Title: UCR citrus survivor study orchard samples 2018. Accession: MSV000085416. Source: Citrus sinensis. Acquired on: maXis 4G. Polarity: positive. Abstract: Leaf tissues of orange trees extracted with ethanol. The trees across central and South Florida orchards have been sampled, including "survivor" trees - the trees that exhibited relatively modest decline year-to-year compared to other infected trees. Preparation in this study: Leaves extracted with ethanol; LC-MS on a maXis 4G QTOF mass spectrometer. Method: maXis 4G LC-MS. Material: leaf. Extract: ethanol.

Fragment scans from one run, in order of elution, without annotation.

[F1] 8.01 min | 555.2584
107.0831=13
135.1211=8
153.1284=21
165.0559=100
166.0599=19
221.0805=9
222.0897=12
237.0768=8
238.0734=8
403.1384=55
404.1348=11
446.1537=10
553.2957=41
555.2586=19

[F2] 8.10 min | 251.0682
79.0572=23
95.0829=15
109.1014=15
118.9203=19
136.9267=20
142.1823=13
164.9635=24
179.0620=18
182.9713=37
216.9727=12
228.9741=16
232.0893=19
239.0968=12
251.0702=100

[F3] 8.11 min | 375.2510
98.0690=9
175.0271=9
189.0554=10
203.1559=10
257.0670=9
272.0674=10
327.6880=9
329.1774=11
339.0977=10
340.1077=10
354.1206=9
360.0825=13
373.1313=61
375.2532=100

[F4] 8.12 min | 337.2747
81.0705=8
83.0865=8
93.0709=12
95.0846=12
109.1009=11
123.1144=8
127.0821=9
151.1107=10
161.1422=10
192.0833=8
217.1971=9
223.0577=12
289.1731=11
337.2770=100

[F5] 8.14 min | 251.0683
118.9255=12
119.0822=9
136.9317=27
137.9622=9
149.0104=12
170.9914=10
195.0763=16
196.0721=9
199.0602=11
200.9845=11
203.1145=11
205.0053=11
217.0997=11
251.0706=100

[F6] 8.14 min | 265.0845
121.1017=10
149.1314=11
159.0328=17
181.1143=14
183.0781=10
187.0748=10
189.0790=12
190.1169=9
201.0512=11
205.0847=17
208.0412=12
224.1785=9
245.0741=12
265.0815=100

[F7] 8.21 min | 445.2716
87.0426=7
130.1233=5
155.0121=42
177.1137=7
183.0420=100
188.0999=5
210.1209=7
232.1339=5
263.2393=7
316.2336=7
375.2557=17
438.2020=5
443.2747=5
443.3294=5

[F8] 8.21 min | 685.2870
405.1699=9
493.2310=13
507.2420=9
516.2187=16
535.2248=9
573.2416=11
579.2236=9
591.2600=57
592.2666=13
593.2523=14
611.2576=18
623.2853=41
624.2891=11
685.2922=100

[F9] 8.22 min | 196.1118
104.9980=12
113.9805=12
124.0241=15
137.0316=14
149.0141=41
151.0247=13
152.0268=13
161.0366=100
167.0228=12
170.0418=55
179.0473=61
182.0493=47
182.2208=19
193.0604=58

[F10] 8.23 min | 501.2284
136.9305=13
164.9645=28
182.9751=18
200.9815=14
218.9950=22
245.1159=11
257.0070=15
259.0951=45
281.0768=11
319.1913=27
337.2038=27
473.2010=39
476.7868=13
501.2260=100

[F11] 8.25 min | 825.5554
121.1016=2
281.0825=2
337.2050=2
344.9081=2
473.2133=3
485.2522=4
495.1639=2
501.2368=4
507.2403=2
541.2909=3
587.1608=2
621.2656=3
635.4446=2
825.5540=100

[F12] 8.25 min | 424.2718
79.0535=4
89.0561=7
99.1138=5
161.0948=4
189.0448=4
210.1270=5
229.0850=9
284.1833=5
300.9131=4
326.7031=4
384.1374=4
421.7675=9
422.2682=5
424.2725=100

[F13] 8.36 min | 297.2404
99.0787=7
111.1206=8
133.1623=8
141.9807=6
159.0492=9
175.0375=15
185.0620=7
187.0403=7
225.0974=9
231.1121=11
241.0867=12
283.0918=10
290.9690=7
297.2405=100

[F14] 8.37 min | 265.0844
107.0830=7
121.1043=13
138.9727=19
159.0341=15
177.0371=11
207.0645=15
218.0815=23
223.0363=11
224.1180=14
224.1527=22
247.2198=12
261.0800=16
265.0860=100

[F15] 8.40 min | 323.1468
129.0937=9
187.0700=10
220.0776=10
225.0923=12
239.0686=24
255.0652=15
271.0984=13
281.0774=72
281.2446=10
282.0851=17
297.1078=10
299.1020=14
321.2406=12
323.1472=100

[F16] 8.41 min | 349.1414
87.0466=5
93.0718=6
123.0795=6
185.1160=6
188.0763=5
210.0615=6
213.1683=7
235.1033=5
245.0794=10
245.1789=5
263.2074=6
293.0488=5
304.0564=6
349.1449=100

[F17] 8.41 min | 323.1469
137.0573=7
183.0821=16
209.0285=9
227.0736=9
238.9169=8
253.0941=11
271.0745=7
281.0475=8
281.0809=40
282.0807=9
297.1121=28
311.1200=8
321.2403=20
323.1461=100

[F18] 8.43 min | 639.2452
465.1931=22
466.1993=10
479.2080=15
480.2113=12
507.2389=11
517.2238=18
535.2405=14
537.2147=10
552.2354=20
553.2400=11
579.2266=13
621.2297=10
621.2692=11
639.2493=100

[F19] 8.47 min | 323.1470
141.0689=17
165.0715=12
183.0852=15
203.0340=15
227.0699=13
241.0470=12
255.0664=14
257.0729=13
281.0804=57
282.0903=19
290.0822=23
299.0905=36
321.2433=23
323.1482=100

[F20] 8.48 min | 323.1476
97.1003=10
123.0430=15
152.0628=16
225.0632=12
225.0925=14
241.0476=10
261.1212=13
271.0945=27
281.0799=50
281.2138=14
299.0930=12
311.1581=10
321.2404=17
323.1500=100

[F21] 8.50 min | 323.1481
79.0546=5
128.0642=6
145.0991=10
177.0407=5
179.1015=5
248.0525=7
281.0806=47
282.0744=9
299.0872=10
302.1524=6
304.1088=6
312.6916=6
313.0229=6
323.1479=100

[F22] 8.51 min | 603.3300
81.0318=22
125.0588=11
200.1555=8
243.1700=18
244.1768=9
345.2421=100
346.2452=22
349.1447=34
350.1486=17
370.1125=11
480.2592=9
488.2589=10
540.1969=8
584.2675=8

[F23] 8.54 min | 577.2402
81.0308=14
125.0580=11
338.0435=11
345.2386=19
346.2464=33
349.1428=88
350.1424=28
441.1151=72
442.1229=20
443.1201=14
453.1476=12
454.1525=11
575.4279=16
577.2458=100

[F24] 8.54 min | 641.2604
407.1196=32
411.1055=56
420.1444=29
518.2310=27
547.2429=52
551.2054=94
605.2527=34
621.2640=31
623.2435=61
624.2577=28
638.2657=66
639.2386=48
639.3110=32
641.2574=100

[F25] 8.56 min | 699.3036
459.1796=21
461.2298=22
490.1965=23
493.2183=21
517.3970=21
563.2344=26
573.2503=35
579.2118=25
591.2603=64
592.2650=32
637.2959=26
643.1833=20
653.2759=20
699.2977=100

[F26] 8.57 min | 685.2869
361.1786=6
425.2054=6
482.2250=7
503.2180=7
509.2200=11
569.2383=11
570.2393=8
597.2346=5
598.2415=5
606.1262=6
635.2469=5
666.1569=12
683.3054=6
685.2870=100

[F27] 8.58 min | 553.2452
119.0905=3
379.1932=3
393.2035=6
394.2085=4
407.2198=6
423.1790=4
437.1987=11
438.2032=6
451.2178=4
452.2242=4
465.1924=4
525.2476=22
526.2487=9
553.2463=100

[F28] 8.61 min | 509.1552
251.0675=54
255.2318=10
265.0850=45
269.0800=13
270.0852=14
281.0791=100
282.0769=9
299.0958=19
318.1522=9
319.2229=8
335.2208=9
342.2982=17
507.1721=8
507.2486=9

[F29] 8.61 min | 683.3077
167.1061=35
229.0874=37
241.1447=100
335.2579=90
361.1749=31
425.2078=49
441.1116=38
501.3604=69
509.2046=38
519.2111=34
563.2311=33
569.2349=45
621.2433=37
637.2653=42

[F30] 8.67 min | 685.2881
99.0444=10
229.0840=17
230.0224=9
295.1083=9
313.2696=11
441.1087=10
479.1971=9
506.2644=15
526.2281=10
541.2399=14
551.2306=10
683.2688=9
683.3163=11
685.2859=100

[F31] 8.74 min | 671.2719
263.0533=78
278.0746=46
345.2440=60
411.1091=42
415.2137=84
468.1772=41
484.1353=73
597.2322=77
598.2337=76
599.2388=54
603.1371=43
631.1666=98
632.1694=99
671.2701=100

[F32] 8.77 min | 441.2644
98.9844=7
127.0149=13
155.0101=28
183.0422=100
201.0522=9
273.0785=13
313.2748=82
314.2773=18
319.1929=7
337.2060=20
393.2303=9
421.2707=15
439.2452=5
441.2641=56

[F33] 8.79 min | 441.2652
98.9839=9
127.0147=20
137.0556=8
155.0094=18
183.0421=84
184.0452=6
201.0525=15
273.0796=10
313.2738=100
314.2772=17
319.1929=16
337.2051=16
421.2754=11
441.2644=83

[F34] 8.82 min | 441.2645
98.9854=11
127.0167=17
155.0096=16
183.0418=100
184.0439=15
197.0814=4
201.0536=13
273.0771=7
313.2742=76
314.2809=10
315.2769=4
421.2685=12
422.2741=5
441.2641=30

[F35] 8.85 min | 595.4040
317.1793=100
318.1819=15
335.1894=68
336.1910=10

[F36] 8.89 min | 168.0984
84.9597=100
86.9776=5
92.0520=13
109.0215=14
120.9831=8
125.9866=20
126.9696=16
149.0217=10
150.0924=43
151.0681=12
156.9783=11
162.0089=40

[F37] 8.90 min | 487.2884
148.9971=49
181.0661=16
229.0507=19
229.0866=41
259.0973=30
316.2073=19
319.1109=30
320.1144=23
339.2860=21
375.1763=49
431.2338=100
432.2393=20
433.2440=16
485.3476=20

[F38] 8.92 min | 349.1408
96.9398=9
124.1169=8
141.0220=7
189.0534=7
205.0154=10
215.1210=5
231.1415=6
266.1243=9
276.1487=5
279.1025=6
315.2410=6
329.1770=7
347.2072=8
349.1432=100

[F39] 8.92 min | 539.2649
278.1199=6
281.0744=27
299.0846=10
311.2893=5
331.0459=5
359.6938=4
391.2049=5
424.1805=5
437.1858=8
451.2105=10
452.2140=9
467.2526=8
537.3168=8
539.2621=100

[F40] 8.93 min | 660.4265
133.1022=6
145.0976=6
189.1684=9
201.1609=7
237.0910=7
334.1132=8
403.1864=14
432.2874=8
569.2556=6
595.1917=8
597.2348=9
618.1579=9
657.2057=6
660.4279=100

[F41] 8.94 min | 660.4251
109.1013=7
147.1152=10
149.1265=7
295.2479=6
401.1278=7
432.2881=9
433.2937=14
551.2076=11
569.2151=7
595.1913=9
615.2581=7
618.1697=8
658.3553=6
660.4231=100

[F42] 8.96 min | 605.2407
349.1422=12
431.2220=6
458.2081=10
473.2401=6
474.2030=5
476.2211=5
487.2122=5
501.2276=13
502.2339=6
545.2227=6
546.2209=8
549.2467=5
579.2537=5
605.2429=100

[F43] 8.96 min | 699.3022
138.0301=15
159.0403=11
374.3175=20
471.3626=11
474.2393=11
509.2179=10
533.4886=11
563.2246=13
579.2189=10
696.3051=10
696.4904=11
697.2971=13
697.4241=15
699.3078=100

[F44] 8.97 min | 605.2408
125.0573=6
243.1680=6
345.2429=7
349.1432=29
374.3068=5
401.1206=19
457.2027=6
488.2166=6
501.2335=11
545.2192=7
546.2203=6
547.2302=7
569.2365=6
605.2404=100

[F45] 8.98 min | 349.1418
90.9767=9
136.0598=9
153.0927=8
173.1477=8
185.0535=8
225.0822=17
225.1824=8
279.2324=7
299.0550=10
305.8085=10
316.0457=8
335.2960=20
347.2527=8
349.1378=100

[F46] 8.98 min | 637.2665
271.7010=16
375.3024=19
395.1022=18
411.1111=19
461.2335=17
490.2327=16
517.2310=26
545.2197=23
546.2139=30
593.2151=18
594.1688=39
595.1921=21
614.2496=16
637.2709=100

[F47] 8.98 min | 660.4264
83.0488=8
119.0837=11
131.0512=14
133.1038=6
159.1174=6
225.1584=6
227.1430=5
333.2880=7
334.1315=7
403.1588=8
403.1767=8
434.4724=6
657.2493=8
660.4280=100

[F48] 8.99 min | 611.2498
350.1493=3
409.2012=5
437.2405=4
451.2132=4
465.2248=3
479.2108=4
482.2318=3
494.2311=6
510.2251=5
569.2404=37
570.2429=18
608.2648=6
609.2723=5
611.2504=100

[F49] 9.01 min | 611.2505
423.2148=3
437.2072=3
451.2113=4
479.2097=4
494.2291=5
510.2216=7
511.2233=3
525.2423=3
567.2615=3
569.2392=40
570.2405=15
608.2614=16
609.2623=4
611.2502=100

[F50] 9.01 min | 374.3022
123.0815=8
162.0054=6
169.1233=8
189.0510=8
213.0596=14
243.0294=6
253.0681=8
309.0079=6
344.0402=9
351.1394=6
356.0984=7
357.0979=10
372.1152=8
374.3008=100

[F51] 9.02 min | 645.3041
124.0461=14
170.0983=16
367.1777=14
403.1407=14
414.9346=14
417.3173=14
468.0915=15
480.2606=17
509.2411=22
540.0799=17
605.2906=17
642.4130=38
643.4078=37
645.3057=100

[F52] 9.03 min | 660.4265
135.1152=9
145.1004=10
149.1353=6
159.1173=6
171.1205=8
201.1610=6
223.0258=6
264.0580=6
296.2482=7
307.2848=8
399.2001=7
402.1823=6
403.1839=8
660.4250=100

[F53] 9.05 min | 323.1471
168.0565=8
173.0586=10
201.0582=8
211.0704=11
229.0860=10
241.0471=10
255.0762=7
265.1295=7
281.0767=23
282.0785=8
289.1064=7
297.1145=7
299.0881=9
323.1457=100

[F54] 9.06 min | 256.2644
88.0768=2
102.0933=2
177.0560=3
189.0546=4
201.0542=3
202.0262=3
203.0319=2
205.0480=7
213.0557=3
217.0514=9
227.0697=6
229.0492=20
243.0633=2
256.2645=100

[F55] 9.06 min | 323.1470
123.0423=7
168.0597=9
183.0805=8
211.0711=11
213.0534=9
243.0990=7
253.0858=7
259.0923=7
265.1486=7
281.0755=23
282.0805=9
297.1118=8
321.2067=8
323.1476=100

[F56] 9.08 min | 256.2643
161.0563=8
189.0553=17
201.0563=22
203.0414=5
205.0497=15
213.0543=13
217.0496=33
217.0850=10
227.0718=24
229.0500=60
230.0555=5
243.0677=17
244.0701=15
256.2646=100

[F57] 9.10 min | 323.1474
183.0829=7
201.0549=8
210.0821=6
211.0738=9
213.0533=7
227.0785=9
239.0690=6
241.0475=7
271.0938=8
278.0254=6
281.0786=44
282.0841=11
299.0879=14
323.1454=100

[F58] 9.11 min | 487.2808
148.9981=25
189.0505=17
225.0740=19
229.0870=32
243.1050=20
259.0971=100
260.1022=45
288.0877=21
307.1251=24
319.1171=26
325.1728=18
327.1577=20
375.1812=26
386.1043=19

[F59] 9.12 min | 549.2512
85.1010=6
321.1508=7
323.1482=8
405.2114=6
406.2145=7
419.1847=6
421.2335=9
433.2059=12
448.2194=8
449.2289=7
503.2372=11
521.2574=11
522.2604=6
549.2515=100

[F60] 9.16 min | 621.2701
420.2274=3
431.1855=4
433.2014=6
445.2034=5
446.2080=4
448.2225=5
461.1955=6
519.2377=6
521.2465=4
547.2335=13
548.2410=3
593.2787=10
594.2816=3
621.2701=100

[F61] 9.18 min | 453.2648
123.0416=7
209.0825=7
222.0877=11
229.0908=11
285.0745=17
314.9556=7
325.1053=7
326.9229=9
347.2482=9
349.0839=8
450.2364=13
451.1630=6
451.3320=7
453.2668=100

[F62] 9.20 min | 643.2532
233.0482=6
405.2165=8
524.2211=9
525.2251=9
526.2271=12
553.2234=100
554.2241=51
555.2310=12
597.2083=13
608.2648=7
613.1953=6
621.2717=23
631.1888=7
643.2549=90

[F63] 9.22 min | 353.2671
111.0810=3
197.0783=2
283.0856=3
285.1828=3
294.1326=5
304.3627=3
314.2087=2
322.1064=3
332.1701=4
332.2222=5
335.1980=3
351.1942=4
351.7560=2
353.2664=100

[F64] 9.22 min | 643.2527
197.0819=8
213.0589=7
229.0883=6
331.2142=9
404.1837=6
524.2216=7
525.2278=17
553.2203=100
554.2223=41
597.2058=9
599.2679=6
621.2703=16
622.2744=6
643.2534=54

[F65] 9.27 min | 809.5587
131.0858=1
136.0855=1
274.2009=2
291.1896=2
335.2584=8
336.2637=2
347.2204=1
374.7083=1
468.9850=1
550.5164=2
625.4487=5
626.4521=5
627.4748=2
809.5600=100

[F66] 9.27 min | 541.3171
124.0478=5
168.0388=4
210.0871=7
237.1094=7
281.0811=29
299.0863=10
300.0898=6
309.1334=6
373.1303=18
406.0706=5
497.2885=10
538.3400=6
539.2964=6
541.3193=100

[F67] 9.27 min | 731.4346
161.1164=9
272.2585=10
316.1207=9
332.1246=10
385.1016=9
409.1832=9
412.1116=11
453.2112=11
475.2243=10
603.5323=14
610.2791=9
711.7502=8
728.4857=9
731.4359=100

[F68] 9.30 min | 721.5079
107.0848=2
129.0714=2
207.1376=3
229.0858=1
281.1748=6
335.2646=2
336.2668=2
481.1417=1
521.4191=1
541.3903=11
542.3938=4
561.4092=5
685.4676=1
721.5080=100

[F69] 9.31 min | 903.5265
109.0982=5
119.0498=9
133.1012=4
147.0440=100
148.0481=7
165.0556=5
471.2814=16
575.4318=12
576.4423=8
577.4308=6
739.4821=11
740.4821=6
903.5321=14

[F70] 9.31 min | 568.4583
102.0907=27
123.1151=31
164.1136=21
311.2970=59
327.1609=21
345.2417=26
368.3572=77
369.3550=88
440.2252=21
479.2378=24
511.2308=29
565.2421=51
566.2513=53
568.4576=100

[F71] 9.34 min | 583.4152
83.0849=33
121.1026=36
145.1011=41
155.0782=25
157.1012=31
170.1087=24
184.1194=24
185.1345=33
195.1185=32
221.1543=39
235.1545=29
283.2051=33
345.2464=29
583.4105=100

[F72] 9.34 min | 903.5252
119.0497=6
133.1003=5
147.0440=100
148.0481=15
307.2310=5
471.2779=12
557.4247=5
575.4323=11
576.4430=5
643.2595=5
645.2943=6
739.4842=8
903.5275=22

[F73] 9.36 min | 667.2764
479.2182=10
507.2414=27
508.2449=9
517.2240=11
518.2226=7
551.2301=14
565.2458=9
579.2186=19
580.2684=47
581.2737=19
607.2467=10
621.2403=12
652.1719=7
667.2760=100

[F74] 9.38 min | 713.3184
253.1389=26
445.2004=21
463.1985=21
515.2051=30
517.2239=38
544.2132=37
545.2211=30
589.2460=23
617.2413=21
663.2814=51
664.2902=31
681.2869=22
695.3062=33
713.3130=100

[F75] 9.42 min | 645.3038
81.0714=10
181.0815=10
240.1140=9
285.1164=7
323.1985=8
411.0607=7
428.1675=8
441.1137=29
513.2648=7
601.2673=9
615.2715=9
617.9527=9
643.2678=12
645.3038=100

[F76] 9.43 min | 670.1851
345.2383=30
349.1447=23
491.1203=21
492.1200=22
520.1375=27
575.2687=23
592.1523=100
593.1509=27
594.1530=44
636.2852=24
652.1711=47
653.1741=53
654.1753=50
667.3144=38

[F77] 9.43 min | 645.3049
135.1181=12
320.1974=9
325.2112=15
337.2125=12
345.2407=10
385.1864=9
398.1055=9
441.1175=10
465.2266=9
583.2764=10
642.2597=10
643.2516=13
643.3287=15
645.3023=100

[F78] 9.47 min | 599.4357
93.0697=5
135.0820=7
147.1195=8
150.1017=5
167.1060=8
243.1759=5
264.0717=6
301.2071=6
319.1933=43
320.2044=6
337.2058=100
338.2101=17
345.2474=8
355.2101=16

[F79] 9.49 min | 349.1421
89.0621=20
131.0799=7
149.1141=5
157.1065=6
202.0556=5
207.1351=5
221.1535=4
236.9985=5
291.1630=5
293.1442=5
313.0679=5
314.8575=5
346.3359=6
349.1432=100

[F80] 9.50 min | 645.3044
135.1062=13
209.0647=15
316.1924=13
351.2480=15
398.1025=15
458.1176=14
487.2057=14
514.1476=41
542.1313=20
544.1438=26
554.4224=15
559.1462=19
563.2190=14
645.3087=100

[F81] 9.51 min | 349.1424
89.0584=9
99.1103=5
109.1001=4
120.9942=4
123.0874=6
159.1184=5
165.0521=4
216.1109=4
236.0037=4
243.0967=6
245.2890=4
293.0416=3
303.0619=4
349.1419=100

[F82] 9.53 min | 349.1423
89.0586=11
119.0147=7
123.0428=7
137.1081=8
161.1307=9
210.1409=7
223.1679=8
227.0728=7
243.1330=9
245.0761=9
273.0347=11
286.1187=8
347.1838=7
349.1456=100

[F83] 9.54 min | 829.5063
138.0648=2
243.0896=3
327.2928=2
342.1773=2
495.2563=2
519.2888=8
520.2979=4
551.2875=6
552.2857=2
576.8786=2
647.3826=2
818.1749=2
827.4708=2
829.5067=100

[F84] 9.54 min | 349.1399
99.1169=73
140.0047=55
153.0199=59
175.1495=67
187.0285=57
229.0818=63
246.1198=63
263.0443=76
276.1190=100
320.9677=65
329.1975=75
340.2029=55
347.1801=69
347.2116=67

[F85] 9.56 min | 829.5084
117.0709=3
121.1016=6
199.1485=3
313.2809=3
333.1996=8
519.2969=11
539.3612=5
551.2869=16
552.2856=4
567.2646=3
600.2552=3
649.4048=4
826.5272=4
829.5031=100

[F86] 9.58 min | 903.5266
93.0702=4
109.1007=5
147.0441=100
148.0483=10
471.2746=12
559.4333=8
575.4313=14
577.4341=9
645.3076=7
646.3101=7
681.4684=4
739.4685=9
740.4877=7
903.5256=36

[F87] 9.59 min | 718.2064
470.1143=24
472.1139=20
483.1250=24
484.1361=18
529.1542=12
629.1465=12
644.1664=37
645.1848=16
672.1728=20
673.1622=17
673.2115=15
674.1613=26
689.1686=17
718.2078=100

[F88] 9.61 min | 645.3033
81.0696=11
121.1007=14
131.0888=14
135.1188=9
145.1010=13
185.1411=12
323.1440=21
401.1210=9
411.0719=10
441.1053=9
511.2516=11
598.3184=10
642.3849=16
645.3046=100

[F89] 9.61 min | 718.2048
165.0589=19
265.0761=21
316.2039=18
335.2579=19
470.1152=31
485.1261=18
496.0879=20
545.1133=18
644.1667=74
645.1795=26
658.1945=19
672.1592=50
696.2781=25
718.2081=100

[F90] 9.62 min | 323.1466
157.0143=15
168.0597=15
179.0829=10
183.0825=10
209.0380=10
213.0539=16
229.0475=12
239.0778=17
271.1006=12
281.0832=51
287.1106=9
298.0919=12
299.0929=22
323.1466=100

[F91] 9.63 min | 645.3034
159.1150=5
187.1462=6
335.2626=16
381.2889=6
433.2966=6
441.1129=13
441.1429=7
473.1756=6
474.1752=7
604.2487=8
642.2997=11
642.3797=23
643.3821=7
645.3033=100
